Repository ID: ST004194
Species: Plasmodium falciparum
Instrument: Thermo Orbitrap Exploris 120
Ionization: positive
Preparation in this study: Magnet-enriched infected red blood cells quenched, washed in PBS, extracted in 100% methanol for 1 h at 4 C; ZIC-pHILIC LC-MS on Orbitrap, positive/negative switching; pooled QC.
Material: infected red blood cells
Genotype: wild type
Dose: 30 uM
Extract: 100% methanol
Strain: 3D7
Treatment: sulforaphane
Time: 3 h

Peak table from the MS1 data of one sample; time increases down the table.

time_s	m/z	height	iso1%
6	104.107	7.0e5	-
11	75.502	2.6e6	-
11	162.149	1.4e6	-
11	146.980	1.2e6	-
14	679.473	3.7e5	-
17	162.149	1.6e6	-
18	144.982	1.9e6	-
18	75.613	9.7e5	-
19	75.502	2.5e6	-
19	74.096	5.8e5	-
19	227.169	2.9e5	-
21	162.149	1.6e6	-
25	144.982	2.1e6	-
25	162.149	1.9e6	-
26	75.613	9.9e5	-
30	75.613	9.0e5	-
30	74.096	6.0e5	-
33	679.550	3.8e5	-
35	162.149	2.4e6	-
36	227.168	3.4e5	-
37	144.982	1.7e6	-
38	81.045	2.2e6	-
38	75.613	1.0e6	-
38	679.549	3.5e5	-
40	219.174	4.7e5	-
42	171.113	1.4e6	-
42	163.152	2.7e5	-
42	340.273	4.7e5	-
43	227.168	3.6e5	-
46	75.502	2.7e6	-
46	75.613	1.0e6	-
48	104.107	3.3e5	-
49	144.982	2.0e6	-
49	227.169	2.8e5	-
50	81.045	2.0e6	-
50	75.613	9.5e5	-
54	144.982	1.7e6	-
57	75.613	9.5e5	-
57	88.076	8.6e5	-
57	74.096	6.7e5	-
60	340.246	5.0e5	-
62	75.613	1.0e6	-
62	162.149	8.8e5	-
62	679.481	4.4e5	-
63	144.982	1.7e6	-
65	104.107	3.4e5	-
68	144.982	1.7e6	-
70	171.113	1.4e6	-
71	227.184	3.2e5	-
73	81.045	2.2e6	-
73	227.168	3.1e5	-
76	227.181	3.1e5	-
77	340.273	4.1e5	-
79	144.982	1.8e6	-
79	270.728	4.6e5	-
81	340.246	4.6e5	42
81	227.168	3.3e5	-
81	315.300	3.2e5	-
85	81.045	2.2e6	-
88	75.613	1.0e6	-
88	74.096	7.1e5	-
96	81.045	2.1e6	-
98	74.096	6.3e5	-
99	86.096	2.4e5	-
103	229.182	2.8e5	-
104	81.045	2.3e6	-
104	144.982	1.8e6	-
104	88.076	9.7e5	-
105	117.139	9.3e5	-
105	146.980	8.9e5	-
105	112.087	5.5e5	-
105	166.089	3.4e5	-
106	104.107	4.0e5	-
109	81.045	2.3e6	-
109	171.113	1.6e6	-
109	117.139	1.2e6	-
109	75.613	9.7e5	-
109	227.168	4.0e5	-
109	118.086	7.1e5	-
110	144.982	1.9e6	-
112	340.246	4.6e5	-
112	389.812	2.9e5	-
113	100.112	5.5e5	-
117	340.273	4.5e5	-
117	349.265	3.3e5	-
118	340.248	4.9e5	58
118	227.170	4.6e5	-
118	462.349	3.1e5	-
120	104.071	7.2e5	-
120	118.123	4.8e5	-
120	679.550	4.0e5	-
122	453.316	2.6e5	-
124	178.144	3.0e5	-
126	144.982	1.9e6	-
130	348.773	3.8e5	37
131	88.076	8.3e5	-
131	340.247	4.9e5	44
132	117.139	1.2e6	8
132	118.086	8.4e5	-
132	679.481	3.2e5	-
